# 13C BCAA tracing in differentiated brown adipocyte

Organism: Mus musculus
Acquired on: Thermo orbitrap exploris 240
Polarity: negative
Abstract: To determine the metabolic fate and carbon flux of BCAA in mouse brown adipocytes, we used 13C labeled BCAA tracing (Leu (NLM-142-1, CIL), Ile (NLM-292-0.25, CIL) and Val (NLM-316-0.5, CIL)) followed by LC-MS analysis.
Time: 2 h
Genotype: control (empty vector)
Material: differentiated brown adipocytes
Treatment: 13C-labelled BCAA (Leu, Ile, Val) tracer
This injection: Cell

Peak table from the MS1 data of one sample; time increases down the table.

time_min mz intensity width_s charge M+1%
3.24 321.0917 8.9e4 3 - -
3.24 214.0292 8.8e4 54 - -
3.24 152.9367 8.8e4 6 - -
3.24 166.8605 8.1e4 5 - -
3.24 263.9597 8.1e4 5 - -
3.24 233.9183 7.6e4 3 - -
3.24 210.9464 7.5e4 7 - -
3.24 211.0018 7.4e4 17 - -
3.24 190.0257 7.3e4 28 - -
3.24 311.1018 7.2e4 11 - -
3.26 130.9573 4.0e5 10 - -
3.26 128.9992 3.1e5 7 - -
3.26 150.8867 3.1e5 5 - -
3.26 498.2897 2.9e5 6 1 34
3.26 237.1012 2.4e5 3 - -
3.26 228.0282 2.3e5 14 - -
3.26 260.0348 2.2e5 8 - -
3.26 130.9963 2.0e5 7 - -
3.26 229.0121 1.5e5 12 - -
3.26 132.9544 1.4e5 9 - -
3.26 301.0698 1.1e5 5 - -
3.26 98.9668 1.0e5 12 - -
3.26 154.8808 1.0e5 6 - -
3.26 231.0278 8.5e4 12 - -
3.26 168.8575 7.9e4 5 - -
3.26 239.0983 7.5e4 3 - -
3.26 256.9943 7.2e4 4 - -
3.27 157.9082 6.3e5 3 - -
3.27 108.9020 6.2e5 9 - -
3.27 332.0593 4.5e5 19 1 13
3.27 96.9221 4.0e5 10 - -
3.27 144.8697 3.5e5 11 - -
3.27 110.8991 3.4e5 9 - -
3.27 165.8374 2.8e5 11 - -
3.27 163.8403 2.8e5 11 - -
3.27 96.9698 2.7e5 10 - -
3.27 481.2574 1.6e5 3 - -
3.27 161.0357 1.5e5 14 - -
3.27 162.8425 1.1e5 10 - -
3.27 197.0386 8.7e4 6 - -
3.27 220.9711 8.2e4 13 - -
3.27 204.8253 8.0e4 5 - -
3.27 186.9246 7.6e4 7 - -
3.29 155.9112 8.0e5 6 - -
3.29 323.1073 6.3e5 4 - -
3.29 146.8668 4.3e5 11 - -
3.29 359.0835 2.4e5 4 - -
3.29 173.0042 1.7e5 11 - -
3.29 202.0574 1.6e5 8 - -
3.29 148.8639 1.5e5 11 - -
3.30 127.0168 8.4e5 18 1 5
3.30 167.8367 4.8e5 17 - -
3.30 169.8337 4.7e5 18 - -
3.30 116.0040 4.5e5 12 - -
3.30 118.0010 3.0e5 10 - -
3.30 171.8318 1.7e5 11 - -
3.30 287.0906 1.5e5 9 - -
3.30 159.9054 1.4e5 8 - -
3.31 128.8922 3.0e5 20 1 15
3.31 224.0075 1.8e5 13 - -
3.31 222.0105 1.3e5 11 - -
3.31 211.1088 1.0e5 6 - -
3.31 200.9318 8.8e4 11 - -
3.33 142.9730 1.1e6 4 - -
3.33 509.2887 6.9e5 3 1 26
3.33 341.0727 2.7e5 3 1 16
3.33 97.9650 1.7e5 16 - -
3.33 169.0072 1.6e5 15 - -
3.33 280.0366 1.4e5 7 - -
3.33 226.0047 8.8e4 12 - -
3.33 212.0335 7.2e4 14 - -
3.33 173.8291 7.0e4 15 - -
3.34 202.0738 3.6e5 11 - -
3.34 171.0042 1.7e5 14 - -
3.34 132.8864 1.0e5 22 - -
3.34 202.0690 1.0e5 6 - -
3.34 358.1270 8.5e4 16 - -
3.35 100.0040 8.7e5 11 - -
3.35 208.9346 3.2e5 22 - -
3.35 483.2730 1.9e5 4 - -
3.37 515.9928 1.1e5 16 - -
3.37 210.9317 1.1e5 22 - -
3.37 460.9924 9.7e4 21 - -
3.37 296.1272 8.8e4 4 - -
3.37 834.0131 7.1e4 20 - -
3.38 215.0328 8.4e5 10 1 6
3.38 225.0981 5.8e5 10 1 10
3.38 481.2574 3.8e5 2 - -
3.38 202.0725 3.7e5 17 - -
3.38 370.1076 3.4e5 3 - -
3.38 125.9464 3.3e5 21 - -
3.38 229.1346 2.6e5 4 - -
3.38 328.4845 2.4e5 21 - -
3.38 498.9906 2.0e5 21 - -
3.38 462.9894 1.9e5 21 - -
3.38 836.6754 1.6e5 20 1 23
3.38 496.9937 1.2e5 20 - -
3.38 800.6746 1.2e5 4 - -
3.38 286.9122 1.1e5 6 - -
3.38 464.9863 1.1e5 21 - -
3.38 783.0064 1.0e5 21 - -
3.38 194.0458 1.0e5 3 - -
3.38 517.9896 1.0e5 21 - -
3.38 407.9889 9.2e4 14 - -
3.38 606.3285 7.7e4 12 - -
3.38 848.0164 7.1e4 7 - -
3.39 329.4831 3.0e5 19 - -
3.39 248.9794 2.2e5 19 - -
3.39 301.9828 2.1e5 20 - -
3.39 250.9765 1.6e5 21 - -
3.39 355.9839 1.5e5 13 - -
3.39 354.9854 1.5e5 20 - -
3.39 198.0176 1.5e5 23 - -
3.39 500.9876 1.4e5 10 - -
3.39 839.3381 1.3e5 19 - -
3.39 199.9703 1.3e5 21 - -
3.39 347.0813 1.1e5 4 - -
3.39 785.0035 1.1e5 20 - -
3.39 202.0885 1.1e5 6 - -
3.39 801.3399 9.3e4 11 - -
3.39 461.9906 8.2e4 16 - -
3.39 782.3410 7.6e4 17 - -
3.39 426.9879 7.5e4 21 - -
3.41 123.9493 3.3e5 21 - -
3.41 333.0917 3.1e5 4 - -
3.41 836.0099 2.3e5 20 - -
3.41 695.9989 1.6e5 20 - -
3.41 303.9799 1.5e5 21 - -
3.41 269.0508 1.2e5 10 - -
3.41 409.9859 1.1e5 20 - -
3.41 783.6722 9.3e4 21 - -
3.41 802.6712 8.7e4 20 - -
3.41 489.4909 7.6e4 19 - -
3.41 677.6656 7.3e4 7 - -
3.41 265.1102 7.2e4 8 - -
3.41 289.1018 7.1e4 3 - -
3.42 165.0768 9.9e5 7 1 7
3.42 193.9791 9.6e5 21 - -
3.42 87.9726 9.3e5 21 - -
3.42 190.0371 6.6e5 7 - -
3.42 89.9697 6.0e5 21 - -
3.42 197.9733 6.0e5 21 - -
3.42 330.4815 2.3e5 21 - -
3.42 108.9198 2.3e5 21 - -
3.42 106.9228 2.2e5 21 - -
3.42 327.4860 1.4e5 17 - -
3.42 331.4801 1.2e5 21 - -
3.42 251.0402 1.1e5 8 - -
3.42 127.9435 1.1e5 21 - -
3.42 299.9858 8.7e4 21 - -
3.42 427.6538 7.7e4 16 - -
3.42 490.4896 7.2e4 14 - -
3.43 144.9700 5.3e5 21 - -
3.43 74.9402 2.3e5 24 - -
3.43 499.6563 1.8e5 17 - -
3.43 171.8318 1.1e5 15 - -
3.43 246.9823 1.1e5 21 - -
3.43 91.9667 1.1e5 21 - -
3.43 428.3192 8.2e4 12 - -
3.43 552.6595 7.2e4 19 - -
3.45 696.6646 1.5e5 19 - -
3.45 200.0980 1.2e5 3 - -
3.45 281.0547 1.0e5 7 - -
3.45 202.0941 9.1e4 7 - -
3.45 357.9810 8.5e4 21 - -
3.45 834.6790 8.5e4 12 3 82
3.45 840.6696 8.0e4 20 - -
3.46 497.6592 1.7e5 19 - -
3.46 356.9825 1.7e5 21 - -
3.46 500.3220 1.6e5 19 - -
3.46 640.9981 7.6e4 12 - -
3.48 695.3334 2.0e5 20 - -
3.48 498.3251 1.8e5 20 - -
3.48 693.3364 1.4e5 19 - -
3.48 697.3303 8.7e4 21 - -
3.48 110.9169 7.7e4 21 - -
3.49 273.0749 7.2e4 8 - -
3.50 157.0273 9.0e5 7 1 6
3.50 290.0829 2.7e5 10 - -
3.50 289.0891 8.7e4 10 - -
3.52 225.0244 3.9e5 7 - -
3.52 181.0718 2.5e5 8 - -
3.52 840.0041 1.6e5 19 - -
3.52 121.0507 1.1e5 7 - -
3.52 838.5059 1.0e5 16 - -
3.52 224.0280 8.6e4 7 - -
3.53 236.0929 2.0e5 3 - -
3.54 835.3443 1.2e5 19 - -
3.54 326.1110 9.7e4 7 - -
3.56 310.1793 1.6e5 7 - -
3.56 516.6585 8.6e4 7 - -
3.56 786.3344 7.2e4 13 - -
3.57 288.0858 8.9e5 10 - -
3.57 838.0068 3.2e5 21 1 47
3.57 229.1346 2.1e5 3 - -
3.57 202.0729 2.1e5 25 - -
3.57 837.0085 1.7e5 19 3 104
3.57 838.6726 1.5e5 20 3 98
3.57 136.8633 1.2e5 7 - -
3.57 281.2488 7.7e4 21 - -
3.57 802.0057 7.3e4 20 - -
3.59 694.6674 2.0e5 21 1 22
3.59 694.0018 1.5e5 21 1 29
3.59 692.6702 8.6e4 20 - -
3.59 177.9985 8.5e4 10 - -
3.59 254.9387 7.2e4 10 - -
3.60 170.9855 2.2e5 3 - -
3.60 174.9642 1.4e5 14 - -
3.61 176.0387 1.1e6 3 - -
3.61 202.0834 2.8e5 14 - -
3.61 120.0569 1.8e5 15 - -
3.61 202.0867 1.7e5 27 - -
3.61 134.8662 1.3e5 16 - -
3.61 192.9456 8.5e4 12 - -
3.63 188.9516 7.2e5 13 1 8
3.63 252.9417 1.7e5 11 - -
3.63 330.9191 1.3e5 13 1 29
3.63 837.5078 1.2e5 14 - -
3.63 836.5092 1.0e5 17 - -
3.64 135.0759 5.7e5 12 - -
3.64 132.8679 5.2e5 12 - -
3.64 134.8649 2.6e5 11 - -
3.64 198.9545 2.2e5 10 - -
3.64 208.1286 2.1e5 6 - -
3.64 88.0040 1.4e5 10 - -
3.64 136.8633 1.2e5 3 - -
3.65 162.9824 8.6e5 14 1 4
3.65 117.0555 4.4e5 4 - -
3.65 128.0354 4.1e5 7 - -
3.65 75.0088 3.1e5 17 - -
3.65 117.0194 2.9e5 32 - -
3.65 118.9926 2.8e5 12 - -
3.65 116.0354 1.8e5 8 - -
3.65 158.9105 1.7e5 9 - -
3.65 165.0193 1.4e5 8 - -
3.65 205.0289 1.0e5 3 - -
3.65 131.0350 9.0e4 17 - -
3.65 144.9919 7.1e4 7 - -
3.67 156.9123 6.0e5 12 - -
3.67 168.9894 2.8e5 11 - -
3.67 267.0909 2.0e5 5 - -
3.67 137.0357 1.8e5 3 - -
3.67 158.9092 1.5e5 8 - -
3.67 303.0855 1.4e5 11 - -
3.67 160.9076 7.8e4 12 - -
3.68 94.9251 9.6e5 3 - -
3.68 134.8947 9.6e5 4 - -
3.68 170.0239 7.3e5 3 - -
3.68 122.9758 6.9e5 16 - -
3.68 365.0147 6.5e5 3 - -
3.68 358.1271 6.4e5 4 - -
3.68 167.8367 5.5e5 6 - -
3.68 169.8337 5.5e5 7 - -
3.68 129.0558 5.1e5 5 - -
3.68 155.9112 4.9e5 4 - -
3.68 436.2833 4.5e5 4 1 18
3.68 290.0632 4.5e5 3 - -
3.68 323.0403 4.3e5 3 - -
3.68 258.0555 3.2e5 3 - -
3.68 136.8917 3.1e5 3 - -
3.68 159.0299 2.9e5 4 - -
3.68 172.0210 2.6e5 3 - -
3.68 367.0116 2.4e5 3 - -
3.68 171.8319 2.3e5 6 - -
3.68 287.0635 2.3e5 4 - -
3.68 251.0792 2.3e5 6 - -
3.68 96.9698 2.2e5 4 - -
3.68 272.0544 2.2e5 3 - -
3.68 128.9993 2.1e5 5 - -
3.68 360.1241 2.1e5 4 - -
3.68 558.3340 1.8e5 3 1 40
3.68 245.0799 1.8e5 4 - -
3.68 108.9020 1.7e5 3 - -
3.68 153.9816 1.7e5 10 - -
3.68 334.0562 1.6e5 3 - -
3.68 290.0455 1.6e5 2 - -
3.68 223.0219 1.6e5 3 - -
3.68 329.0387 1.5e5 4 - -
3.68 110.8990 1.4e5 3 - -
3.68 192.0303 1.3e5 10 - -
3.68 96.9221 1.3e5 3 - -
3.68 556.3179 1.3e5 5 - -
3.68 287.0556 1.3e5 3 - -
3.68 135.8948 1.2e5 3 - -
3.68 325.0373 1.2e5 3 - -
3.68 323.0226 1.2e5 3 - -
3.68 438.0741 1.0e5 4 - -
3.68 230.0250 1.0e5 3 - -
3.68 225.0516 9.9e4 3 - -
3.68 84.9906 9.3e4 11 - -
3.68 197.0569 8.9e4 19 - -
3.68 159.9054 8.3e4 3 - -
3.68 173.8291 8.3e4 6 - -
3.68 253.0776 8.0e4 2 - -
3.68 164.8396 7.9e4 6 - -
3.68 485.0919 7.9e4 2 - -
3.68 256.0400 7.9e4 4 - -
3.68 158.0492 7.7e4 4 - -
3.68 227.0674 7.6e4 4 - -
3.68 260.0348 7.4e4 3 - -
3.68 287.0459 7.0e4 2 - -
3.70 240.0362 7.3e5 7 - -
3.70 121.0692 6.9e5 3 1 17
3.70 119.9470 5.4e5 12 - -
3.70 255.2331 5.4e5 64 1 16
3.70 202.0850 3.4e5 35 - -
3.70 283.2644 3.1e5 31 1 18
3.70 177.0404 2.6e5 9 - -
3.70 582.3784 1.9e5 4 1 36
3.70 171.8887 1.8e5 3 - -
3.70 129.0194 1.5e5 18 - -
3.70 160.0438 1.4e5 3 - -
3.70 203.0860 1.2e5 15 - -
3.70 203.0863 1.0e5 10 - -
3.70 194.0571 1.0e5 22 - -
3.70 334.2239 7.9e4 6 - -
3.71 580.3627 1.7e5 5 - -
3.71 237.0617 1.4e5 7 - -
3.71 350.0587 1.3e5 14 - -
3.71 204.0757 1.2e5 3 - -
3.71 382.1716 1.0e5 5 - -
3.71 177.9057 8.4e4 5 - -
3.71 198.9077 8.2e4 12 - -
3.72 74.0247 1.8e5 4 - -
3.72 356.1031 1.4e5 26 - -
3.72 160.0446 8.7e4 3 - -
3.72 275.1251 8.2e4 6 - -
3.74 243.1116 8.4e4 4 - -
3.74 261.0552 7.2e4 14 - -
3.75 228.0434 4.3e5 5 1 11
3.75 250.0254 3.1e5 4 - -
3.75 255.0624 2.9e5 4 - -
3.75 530.3023 1.9e5 10 - -
3.75 370.1140 1.2e5 5 - -
3.75 340.0268 1.1e5 6 - -
3.75 252.0224 9.2e4 4 - -
3.76 554.3468 7.3e5 6 - -
3.76 155.0018 5.9e5 50 - -
3.76 157.0367 3.6e5 4 - -
3.76 277.0444 2.6e5 4 - -
3.76 202.0739 2.0e5 13 1 13
3.76 106.0411 1.8e5 32 - -
3.76 109.0408 1.4e5 43 - -
3.76 385.1401 1.2e5 3 - -
3.76 480.3098 1.2e5 7 1 25
3.76 182.9887 1.1e5 84 - -
3.76 129.0306 7.9e4 44 - -
3.78 223.0824 1.9e5 7 1 9
3.79 181.0507 8.7e5 4 1 10
3.79 163.0513 2.0e5 5 - -
3.79 478.2941 1.9e5 10 - -
3.81 103.0401 2.5e5 6 - -
3.81 281.1712 1.6e5 3 - -
3.81 538.3518 7.6e4 3 - -
3.83 178.0505 1.2e5 4 - -
3.83 201.0671 1.1e5 8 - -
3.83 179.0381 1.0e5 34 - -
3.83 164.1024 1.0e5 7 - -
3.83 166.0146 9.6e4 43 - -
3.85 462.2991 4.2e5 4 1 28
3.85 450.2991 8.9e4 3 - -
3.85 132.0294 8.5e4 9 - -
3.86 274.0701 4.3e5 9 - -
3.86 301.0891 2.4e5 8 - -
3.86 276.0672 1.5e5 7 - -
3.86 283.0508 1.4e5 15 - -
3.86 257.0435 1.3e5 8 - -
3.86 319.0276 1.3e5 12 - -
3.88 450.2626 1.9e5 9 - -
3.88 474.0760 1.5e5 9 1 23
3.88 558.3344 1.4e5 4 - -
3.88 521.2613 1.2e5 3 - -
3.88 602.3469 7.5e4 3 - -
3.88 494.2422 7.3e4 2 - -
3.89 582.3783 1.0e6 3 1 30
3.89 585.3527 1.7e5 4 - -
3.89 346.0459 1.6e5 17 1 12
3.89 284.0625 1.2e5 11 - -
3.89 334.2239 9.0e4 6 - -
3.89 117.0104 7.8e4 15 - -
3.89 255.0472 7.6e4 25 - -
3.90 580.3626 7.1e5 3 1 33
3.90 422.2676 1.3e5 3 - -
3.90 583.3369 1.3e5 3 - -
3.90 193.1096 1.3e5 3 - -
3.92 134.0473 1.0e6 13 - -
3.92 568.3626 2.5e5 4 - -
3.92 139.9846 2.2e5 4 - -
3.92 224.9622 1.4e5 4 - -
3.93 566.3468 1.2e5 4 - -
3.94 557.3212 5.4e5 3 1 24
3.94 530.3023 4.3e5 4 1 25
3.94 176.0387 2.9e5 4 - -
3.94 412.1571 7.6e4 8 - -
3.96 552.3311 8.7e5 4 1 27
3.96 286.0505 1.5e5 10 - -
3.96 500.2784 1.3e5 3 - -
3.96 342.1303 1.3e5 6 1 15
3.97 480.3097 5.4e5 3 1 24
3.97 540.3311 4.7e5 3 1 27
